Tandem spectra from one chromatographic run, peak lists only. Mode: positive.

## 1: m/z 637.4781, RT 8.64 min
major	223.1419, 269.1518
moderate	149.1003, 154.1594, 158.0490, 205.1276, 209.0996, 251.1437, 257.1171, 261.0260, 266.1313, 270.1541, 283.1695, 311.1524, 335.1897, 335.2098, 335.2632, 337.0021, 353.2079, 354.2126, 363.2669, 365.2627, 381.2706, 395.2990, 423.2805, 436.3359, 441.2945, 442.3117, 466.2259, 495.4378, 525.3592, 533.3547, 554.4024, 596.0598, 599.5168, 635.4526

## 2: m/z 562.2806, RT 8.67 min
major	247.2046
moderate	248.2055, 356.1122, 395.2942, 562.2806
minor	143.0863, 163.0364, 189.1314, 191.0833, 191.1400, 214.1212, 229.1788, 230.1246, 231.1733, 233.1551, 247.1748, 250.0571, 251.0499, 275.2021, 275.2582, 281.2945, 300.0742, 309.3293, 310.1501, 317.0787, 337.1240, 339.2320, 358.1197, 367.3067, 377.1866, 382.7209, 393.2840, 452.1525, 507.2111, 544.4686, 560.4089

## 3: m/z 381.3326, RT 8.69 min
major	379.2327
moderate	225.2124, 250.1530, 320.1454, 321.1467, 322.1432, 341.9110, 364.2077, 378.2327, 379.3495, 379.3826, 381.3285
minor	211.0997, 211.1671, 223.7499, 236.1401, 239.1219, 249.1440, 255.2936, 265.1776, 266.2021, 267.2283, 283.1307, 293.1136, 298.3105, 321.1764, 323.2924, 324.2240, 329.2062, 331.2341, 336.1768, 345.2357, 352.2899, 363.1895, 378.3632, 379.3156

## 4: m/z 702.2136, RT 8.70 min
major	223.0635, 355.0680
moderate	167.0637, 184.0731, 221.0860, 225.0465, 239.0921, 266.9980, 281.0502, 282.0616, 285.0093, 287.0059, 299.0625, 341.0168, 342.0205, 356.0743, 357.0706, 359.0301, 360.0191, 371.1081, 372.1061, 373.0955, 417.2361, 429.0927, 430.0929, 453.2196, 561.4879, 579.3513
minor	207.0319, 208.0893, 224.0597, 282.2918, 301.0388, 431.0760, 447.0972, 601.5141

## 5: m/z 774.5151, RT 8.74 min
major	184.0720, 774.5123
moderate	334.1657, 714.5129
minor	121.0977, 124.0882, 124.9990, 161.0646, 185.0719, 207.1191, 264.2356, 295.0728, 298.1953, 316.1580, 321.1050, 332.1457, 335.1797, 362.2276, 408.2453, 490.2443, 563.3843, 575.5029, 576.5053, 594.5403, 679.4649, 771.5606, 772.5037, 772.5692

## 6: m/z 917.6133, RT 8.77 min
major	415.1750, 471.2367, 527.2991
moderate	416.1775, 472.2418, 528.3033, 563.2263, 581.2369, 619.2899, 637.3020, 675.3521, 731.4151
minor	149.0584, 163.1128, 219.1741, 259.1674, 267.1226, 417.1811, 473.2447, 529.3036, 564.2288, 582.2400, 583.3600, 584.3664, 620.2953, 638.3038, 676.3571, 693.3611, 732.4156

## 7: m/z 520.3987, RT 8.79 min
major	250.1447
moderate	149.0959, 190.1214, 191.1069, 232.1329, 251.1485, 278.1372, 296.1498, 408.2732, 520.4003
minor	163.1118, 181.1207, 192.1108, 208.1314, 209.1181, 279.1425, 297.1503

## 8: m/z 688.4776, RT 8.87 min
major	688.4789
moderate	216.0951, 308.1515, 576.3539, 628.4568, 686.4525
minor	145.1055, 147.0736, 161.8544, 182.0771, 208.1325, 223.0600, 225.0961, 229.0881, 234.2242, 239.2470, 244.1419, 247.0989, 263.0731, 264.1033, 272.1196, 290.1487, 306.1258, 326.1295, 408.7444, 431.0993, 470.3471, 512.2935, 514.3102, 516.3304, 517.3453, 574.3318, 574.4411, 576.4919, 626.4485, 629.4561

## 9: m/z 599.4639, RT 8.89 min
major	599.4636
moderate	264.1231, 319.2247, 488.3071, 490.3123
minor	111.1152, 135.0851, 153.1250, 163.1098, 165.1253, 169.9858, 181.1226, 193.1421, 199.0987, 218.1173, 221.1235, 236.1188, 259.1311, 263.2842, 265.1320, 280.2275, 282.1244, 284.0886, 306.2422, 320.2244, 337.1867, 339.9480, 359.1704, 376.1828, 378.1622, 378.1922, 389.2490, 415.8477, 489.3064, 491.3203, 541.6241

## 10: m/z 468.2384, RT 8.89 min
major	189.1267
moderate	190.1297, 412.1730, 468.2436
minor	147.0829, 160.0827, 169.1067, 175.1113, 210.1789, 228.1989, 253.1896, 310.3125, 326.1418, 356.1137, 357.1270, 360.8543, 413.1765, 414.1675, 423.1363, 430.8321

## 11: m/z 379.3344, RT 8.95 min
major	157.0999, 199.9664
moderate	95.0831, 119.0841, 133.1003, 135.1125, 142.0770, 143.0798, 145.0994, 147.1144, 156.0872, 158.0936, 159.1172, 163.1457, 165.9777, 166.9876, 173.1313, 176.1476, 177.1578, 183.1186, 184.1224, 195.1141, 196.9389, 199.1449, 201.1546, 215.1774, 223.1454, 227.1732, 251.1735, 295.2355, 340.3535, 377.3175
minor	121.0976, 132.0828, 182.1023, 321.3154

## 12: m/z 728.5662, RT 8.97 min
major	184.0719, 197.0774, 276.2659, 585.4902, 589.5555
moderate	116.0696, 121.0993, 137.1343, 161.1348, 163.1467, 198.0826, 207.1242, 215.1978, 219.0674, 245.2259, 257.1312, 259.1364, 259.2436, 263.1966, 272.2587, 277.2804, 294.2798, 302.2878, 306.2780, 310.2728, 327.2961, 333.2079, 337.2912, 423.3922, 425.3159, 514.3524, 530.4923, 575.4941, 586.4839, 589.5311, 591.5345

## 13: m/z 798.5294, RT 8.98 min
major	184.0722, 585.4949, 586.4875
moderate	116.0676, 119.0833, 120.9624, 127.1092, 133.1003, 153.1140, 175.1501, 177.1633, 205.1264, 206.0184, 215.0495, 217.0984, 218.0187, 218.1100, 222.0112, 249.2087, 250.2254, 270.1570, 271.1322, 275.1467, 276.2758, 316.1643, 334.1695, 362.1552, 399.0414, 575.5032, 587.4858, 598.4916, 599.4951, 600.5183, 619.4500, 625.4229, 796.3520

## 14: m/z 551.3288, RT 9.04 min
major	439.2040
moderate	123.1156, 133.0598, 211.0855, 327.0742, 328.0429, 328.0774, 383.1071, 383.1456, 384.1373, 433.1825, 440.2051, 457.4412, 495.2758
minor	147.1153, 251.0430, 270.1277, 288.7897, 291.1859, 295.2761, 327.1151, 327.2076, 388.2855, 437.1544, 437.2961, 439.4502, 445.7325, 448.9706, 517.3060, 532.4479, 549.4070

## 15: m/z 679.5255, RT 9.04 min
major	391.2589
moderate	135.0793, 190.0919, 219.2106, 226.1867, 246.2303, 251.1349, 252.1506, 264.1280, 279.1376, 298.1462, 307.1928, 330.1819, 335.1972, 354.2123, 392.2614, 409.2650, 434.2713, 437.3399, 471.1830, 476.3425, 483.2834, 483.3432, 496.2630, 508.3414, 509.2021, 511.3898, 512.1545, 521.3931, 521.4598, 574.4530, 595.4606, 659.2747, 675.9536, 677.4146, 679.5286

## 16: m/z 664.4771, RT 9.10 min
major	440.2281, 664.4811
moderate	125.9861, 133.0758, 149.0240, 159.0667, 207.1496, 209.9796, 224.1290, 262.1109, 262.1779, 265.1528, 273.2230, 279.1516, 282.1212, 290.2179, 303.2414, 306.1372, 335.2162, 354.1749, 372.2611, 380.1882, 380.2261, 381.2214, 392.2652, 396.2396, 492.2997, 492.3431, 547.2959, 552.3464, 584.3308, 605.4598, 622.0604, 661.4194, 662.3769, 662.7546

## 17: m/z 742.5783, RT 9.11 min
major	276.2669
moderate	147.0617, 147.1147, 149.0418, 149.1387, 167.0584, 184.0719, 225.0442, 239.0941, 247.2400, 259.2445, 262.2545, 264.2750, 277.2686, 281.0516, 286.2783, 294.2785, 295.2971, 299.0638, 300.0624, 302.0547, 304.2653, 308.2908, 341.0173, 344.9756, 359.0272, 382.3263, 415.0409, 532.4983, 544.5054, 545.5227, 546.5189, 599.4951, 601.5202, 603.5460, 605.5586

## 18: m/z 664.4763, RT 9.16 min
major	552.3542
moderate	100.1127, 135.1146, 173.1352, 178.0732, 184.0934, 207.1416, 214.1272, 215.0178, 216.1317, 218.1236, 219.1401, 237.1412, 242.1188, 260.1224, 261.1322, 262.1417, 278.1522, 303.2321, 306.1405, 316.1862, 324.1404, 334.1919, 336.1756, 364.3392, 394.2166, 440.2337, 441.2328, 492.3345, 510.3590, 550.3508, 553.3453, 605.4605, 606.2462, 662.5257, 664.4770

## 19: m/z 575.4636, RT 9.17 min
major	575.4593
moderate	109.1025, 133.0976, 151.1456, 152.1534, 274.0221, 295.2235, 301.2121, 317.2500, 319.2234, 572.0436
minor	123.0245, 144.1375, 149.0934, 173.1129, 175.1450, 184.0772, 195.9994, 255.0005, 259.2000, 265.0580, 290.2137, 297.1675, 302.2278, 312.1807, 391.2024, 405.1820, 413.0954, 421.4119, 442.9958, 455.3817, 489.2698, 493.3940, 509.9973, 573.3860, 573.4615

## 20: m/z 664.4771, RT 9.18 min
major	193.1262, 303.2321, 552.3531
moderate	115.0750, 152.0740, 162.1047, 184.0983, 257.2195, 258.2183, 260.1195, 276.2279, 278.1271, 279.1577, 280.1708, 285.2182, 288.1141, 324.1411, 334.2062, 334.2322, 380.2043, 403.0459, 422.2317, 430.0855, 436.2706, 440.2338, 446.3217, 466.3453, 492.3253, 494.3360, 550.3670, 553.3458, 576.4888, 604.4771, 622.0281, 661.4478, 662.4734

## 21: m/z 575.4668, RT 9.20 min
major	575.4706
moderate	95.0856, 135.0827, 187.0727, 217.1924, 234.1143, 298.1244, 301.2151, 311.2319, 316.1618, 318.2336, 319.2328, 420.3095, 461.2895, 516.4602
minor	137.0956, 167.1362, 173.1160, 177.0870, 187.1505, 195.0765, 230.0859, 261.2180, 319.1914, 320.2213, 323.1869, 346.2262, 365.3441, 406.1829, 503.3223, 519.3119, 539.9814, 555.2841, 573.0045, 573.2813, 573.5208

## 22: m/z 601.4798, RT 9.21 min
major	601.4749
moderate	319.2231
minor	164.0779, 164.9917, 177.1618, 180.0748, 180.9754, 192.1455, 205.1259, 205.1928, 224.0363, 229.0009, 229.1596, 243.2013, 253.1918, 287.1623, 291.0673, 301.2166, 311.1488, 314.2043, 320.2239, 321.2299, 322.2434, 342.2396, 349.1967, 388.2461, 411.3636, 412.3640, 412.7992, 514.8863, 521.3682, 525.1765, 558.0163, 558.3094, 583.4069, 599.4478

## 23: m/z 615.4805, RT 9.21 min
major	177.0878, 193.1186
moderate	169.0509, 241.0694, 309.2053, 337.2368, 469.3550
minor	155.0674, 168.0775, 169.0847, 177.0538, 178.0950, 179.1008, 194.1200, 195.0721, 197.0806, 209.1493, 223.0582, 239.0542, 265.1828, 338.2494, 470.3531, 497.3719, 613.3470

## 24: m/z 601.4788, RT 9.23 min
major	601.4835
moderate	319.2199, 411.3619, 412.3647
minor	131.9640, 150.0932, 152.1416, 173.0795, 191.1458, 196.1366, 213.0088, 219.1190, 233.1156, 252.1903, 291.0818, 318.2518, 319.2628, 320.2340, 321.2300, 353.1496, 413.3928, 455.9881, 475.3855, 489.3581, 500.4548, 518.9495, 539.2720, 546.3721, 547.3847, 553.2750, 557.5464, 557.9973, 567.4669, 583.3517, 599.2805, 599.4903

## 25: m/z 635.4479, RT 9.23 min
major	635.4500
moderate	523.3186, 633.4306
minor	111.1150, 123.0783, 161.0504, 165.0604, 170.9942, 231.1731, 236.1556, 279.2107, 284.1235, 284.1386, 303.2408, 337.2148, 350.2373, 353.2180, 354.1161, 355.1923, 393.2051, 411.1998, 411.2450, 441.1143, 447.2297, 449.2815, 465.3714, 484.3131, 496.2817, 521.3064, 522.3057, 524.3262, 577.3708, 593.0385, 599.5159, 632.4136, 633.3321

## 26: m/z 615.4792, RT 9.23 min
major	177.0865
moderate	151.0755, 169.0494, 177.0547, 178.0937, 179.0739, 193.1191, 195.0636, 197.0761, 223.0597, 241.0709, 309.2061, 337.2320, 469.3395
minor	125.0184, 167.0701, 179.0225, 194.0628, 194.1241, 196.0611, 207.1325, 213.0729, 221.0403, 237.1490, 242.0755, 297.1358, 310.1715, 325.2437, 338.2451, 356.0731, 361.2429, 378.3315, 470.3497, 540.0448, 612.4295, 613.3535

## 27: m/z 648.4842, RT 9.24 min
major	286.1465, 378.2294
moderate	177.0894, 188.1066, 190.1223, 226.1262, 245.1223, 258.1473, 268.1288, 276.1572, 287.1456, 304.1564, 322.1722, 332.2226, 360.2215, 379.2321, 406.2231, 407.2288, 434.2861, 490.3560, 646.2558, 648.4792
minor	174.1408, 176.1059, 213.1595, 227.1010, 246.1256, 250.9814, 288.1505, 350.1545, 362.2365, 416.2836, 518.3568, 519.3419, 536.3592, 537.3668

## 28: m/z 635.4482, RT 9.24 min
major	635.4524
moderate	523.3276, 633.4277
minor	147.1426, 164.1120, 193.1234, 196.1430, 197.0833, 211.1331, 257.2218, 263.8299, 270.0744, 279.2339, 291.1880, 294.2967, 303.2303, 315.2351, 327.2029, 353.1499, 391.1711, 409.1989, 411.9656, 429.3293, 448.2365, 449.2614, 481.2821, 493.1357, 501.2528, 516.1658, 521.3071, 521.5056, 522.3155, 524.3287, 525.3786, 542.5435, 579.3925

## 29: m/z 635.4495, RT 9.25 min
major	635.4495
moderate	521.3069, 523.3235, 633.4303
minor	123.1121, 163.1456, 173.1285, 175.1533, 184.0934, 187.1477, 205.1126, 225.0644, 231.2203, 236.9101, 241.1894, 257.2188, 283.0750, 292.1152, 323.2698, 347.1707, 350.2353, 365.1803, 374.3042, 383.3470, 409.1987, 410.1748, 412.2030, 445.8286, 447.2620, 481.0595, 522.2478, 522.3146, 524.3407, 579.3794, 597.4380, 632.5154

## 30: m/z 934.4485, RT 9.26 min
major	299.9354, 599.5054, 600.5100
moderate	116.0728, 125.0943, 161.1359, 164.0301, 228.1384, 283.9475, 285.9173, 300.9369, 302.9497, 316.9323, 325.9487, 335.0604, 341.9542, 355.9600, 357.9424, 434.1192, 439.2367, 484.1345, 503.1372, 505.1428, 552.1996, 552.2694, 561.2032, 636.1976, 767.3597, 768.3716, 783.3881, 784.3659, 785.3807, 848.0956, 866.3986, 867.4094, 898.4318

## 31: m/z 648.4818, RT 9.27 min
major	190.1221, 286.1440, 304.1560
moderate	176.0763, 188.1022, 218.1282, 226.1228, 229.1570, 244.1365, 245.1133, 246.1257, 257.2290, 258.1523, 262.1365, 276.1569, 287.1510, 322.1638, 332.2199, 350.1601, 360.2170, 378.2266, 379.2272, 406.2231, 424.2325, 434.2874, 490.3597
minor	161.1310, 177.0887, 214.1241, 240.1356, 258.1004, 259.1537, 263.1257, 285.1863, 305.1472, 323.1561

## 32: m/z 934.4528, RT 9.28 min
major	283.9349, 299.9346, 552.2656, 599.5061, 636.1964, 637.1933
moderate	120.9652, 217.1038, 218.1026, 223.1428, 241.9336, 258.9272, 262.2543, 285.9166, 300.9360, 301.9500, 317.9530, 325.9515, 331.9252, 357.9268, 439.2160, 524.1559, 546.1630, 553.2922, 563.1752, 564.1855, 572.5452, 590.2139, 600.5137, 604.2052, 769.3784, 785.3883, 850.5875, 866.3969, 898.4307, 917.4519

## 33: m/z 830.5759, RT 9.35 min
major	830.5742
moderate	236.0279, 334.1618, 599.5060, 621.4788, 770.5521
minor	111.0208, 124.0725, 128.0350, 151.1456, 187.1097, 218.0270, 220.1372, 231.0976, 236.0733, 255.0251, 260.2527, 271.1564, 277.1089, 295.1448, 335.1671, 352.1882, 477.3476, 575.3685, 575.5068, 576.4933, 658.4246, 659.4349, 710.5354, 719.4711, 770.6018, 771.5492, 772.5711, 774.5666, 828.1720, 828.5583

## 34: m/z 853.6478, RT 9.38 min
major	334.1674, 352.1768
moderate	157.1248, 233.1798, 238.1705, 242.1594, 254.1045, 262.1519, 269.1371, 281.0288, 307.1749, 307.2038, 312.1448, 314.1198, 316.1606, 335.1664, 355.0454, 370.1871, 439.2287, 471.3225, 472.2948, 473.3070, 529.3680, 530.4723, 567.3517, 569.4423, 576.4789, 576.5168, 599.4980, 688.5351, 752.5720, 849.5748, 849.6965, 851.4535, 851.5228, 851.6650

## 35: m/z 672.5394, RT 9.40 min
major	213.0753
moderate	111.1104, 133.0993, 155.0074, 163.0741, 167.0603, 193.0231, 193.0472, 211.1513, 213.0489, 213.1056, 215.0404, 231.0778, 239.2474, 245.1401, 262.2184, 263.2306, 307.0881, 313.2752, 337.2603, 344.1407, 455.3357, 465.0047, 480.3668, 561.4041, 575.5046, 576.5035, 669.9373, 670.4148
minor	167.1388, 344.2461, 379.1476, 571.4531, 616.4736, 669.6481, 670.5641

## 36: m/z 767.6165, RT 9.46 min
major	308.1485
moderate	142.1183, 184.0704, 188.2103, 195.1027, 205.1259, 210.0714, 211.0645, 233.1667, 251.0862, 251.1179, 260.1315, 261.2537, 262.1490, 262.1854, 264.1540, 265.1639, 272.1165, 290.1311, 294.3173, 306.1433, 307.1347, 309.1452, 310.1590, 340.2143, 355.2209, 412.2396, 412.3782, 488.3333, 512.3627, 550.4125, 593.3831, 605.5389, 704.8810, 706.6346, 751.6790

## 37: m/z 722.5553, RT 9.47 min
major	262.1451, 308.1474
moderate	216.1374, 234.1463, 244.1331, 245.1333, 251.0875, 280.1564, 288.1207, 290.1403, 309.1500, 593.3707
minor	127.0924, 133.1003, 153.0578, 157.1123, 174.1180, 179.1058, 196.1063, 235.1450, 248.1309, 264.1502, 291.1428, 310.1490, 317.2080, 319.1958, 326.1786, 375.1989, 413.3354, 423.2411, 494.7303, 579.3559, 580.3685, 661.5359, 719.2964, 719.5168

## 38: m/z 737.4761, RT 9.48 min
major	737.4744
moderate	308.1452, 599.4991
minor	109.0998, 119.0849, 123.1137, 133.0974, 137.1316, 147.1137, 161.1295, 164.0065, 189.1630, 220.2041, 236.1768, 244.1049, 245.2236, 262.1429, 263.2358, 273.1241, 280.1566, 298.1481, 309.1491, 317.2205, 337.2641, 363.1850, 405.2460, 558.5242, 575.4240, 575.4946, 595.4667, 600.5049, 720.5218, 734.4163, 734.5176, 735.4691, 735.5458

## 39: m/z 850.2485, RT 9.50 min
major	355.0688
moderate	225.0408, 281.0504, 285.0129, 299.0573, 341.0178, 356.0700, 357.0664, 359.0256, 371.1001, 429.0853, 445.1188
minor	217.1060, 221.0848, 223.0518, 266.9975, 268.9983, 269.1127, 274.0559, 286.0134, 297.0713, 300.0669, 301.0553, 305.0222, 355.0172, 358.0527, 360.0379, 372.1015, 373.0905, 415.0393, 430.0912, 503.0999, 564.4495, 575.5004, 576.5001, 848.6617

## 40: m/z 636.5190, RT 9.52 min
major	262.1098, 264.1231
moderate	122.0906, 163.1093, 190.1248, 192.1386, 216.0980, 218.1140, 220.0966, 225.0763
minor	95.0840, 147.0767, 150.0935, 162.1254, 181.1219, 191.1321, 192.1189, 193.0841, 193.1387, 232.2124, 234.1180, 236.1259, 246.1075, 263.1037, 265.1251, 271.1994, 280.1216, 311.3163, 328.0759, 407.2248, 453.2185, 454.2244, 545.4929, 579.3613, 583.2463, 633.3980

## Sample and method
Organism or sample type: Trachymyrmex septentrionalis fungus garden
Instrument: maXis
Material: fungus garden
Extract: DCM:MeOH 2:1
Method: C18 UHPLC, maXis Q-TOF ESI
Study: 20180213 NSF FGA metadata MassIVE
Keywords: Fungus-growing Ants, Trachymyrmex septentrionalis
